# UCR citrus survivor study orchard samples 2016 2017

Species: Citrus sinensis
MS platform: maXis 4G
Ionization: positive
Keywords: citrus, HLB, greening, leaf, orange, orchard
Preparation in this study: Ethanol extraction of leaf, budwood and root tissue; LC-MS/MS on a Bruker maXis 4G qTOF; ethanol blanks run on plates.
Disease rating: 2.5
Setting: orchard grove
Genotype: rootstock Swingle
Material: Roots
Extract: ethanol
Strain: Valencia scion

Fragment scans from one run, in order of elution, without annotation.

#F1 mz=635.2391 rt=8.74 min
340.117:100 635.237:30 595.390:24 341.120:17 210.094:12 167.072:11 596.410:10 284.055:8 325.094:7 342.118:6 296.127:6 310.090:5 613.406:5 222.132:5

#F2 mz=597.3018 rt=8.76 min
595.399:100 537.393:84 196.111:68 266.152:50 284.166:30 538.391:29 313.147:21 181.082:18 83.049:17 281.222:16 131.084:14 494.341:14 493.329:13 573.308:13

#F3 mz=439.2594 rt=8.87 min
409.186:100 409.688:54 400.189:24 403.186:23 239.150:18 410.191:17 418.190:17 183.046:16 337.210:15 375.157:13 325.151:12 177.124:11 360.091:11 381.188:11

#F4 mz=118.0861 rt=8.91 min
118.086:100 77.024:9

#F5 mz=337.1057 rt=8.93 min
337.105:100 243.061:7 189.016:6 282.988:6 212.121:6 288.872:5 315.046:5 296.014:5 167.015:5 178.990:5 193.078:5 224.997:4 156.933:4 166.987:4

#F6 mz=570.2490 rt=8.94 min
570.251:100 354.134:44 326.136:20 355.134:18 258.074:14 286.067:10 244.070:8 355.062:8 327.144:7 502.194:7 252.175:6 288.085:6 257.067:6 287.076:6

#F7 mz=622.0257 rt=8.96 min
622.035:100 338.104:17 619.272:17 620.314:14 619.322:13 278.163:13 244.929:11 80.949:11 219.084:9 343.234:9 557.120:9 549.219:9 344.112:9 310.108:8

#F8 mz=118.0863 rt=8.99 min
118.086:100 92.950:9

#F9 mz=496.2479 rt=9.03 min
496.250:100 257.079:97 313.144:63 258.086:27 215.038:26 169.123:21 215.066:20 121.028:16 251.165:13 234.131:13 255.062:13 245.082:11 311.122:11 259.092:10

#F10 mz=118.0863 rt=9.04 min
118.087:100 114.020:7

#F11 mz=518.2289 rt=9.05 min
518.230:100 294.072:15 273.076:11 135.046:9 372.783:8 414.203:8 257.093:8 387.728:8 99.040:7 231.035:7 406.161:7 433.934:7 516.468:7 319.107:7

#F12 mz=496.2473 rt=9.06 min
257.080:100 496.250:71 313.145:39 215.036:24 258.083:22 252.170:15 196.111:14 269.077:12 313.096:11 182.093:9 250.157:9 251.159:9 215.068:8 316.152:8
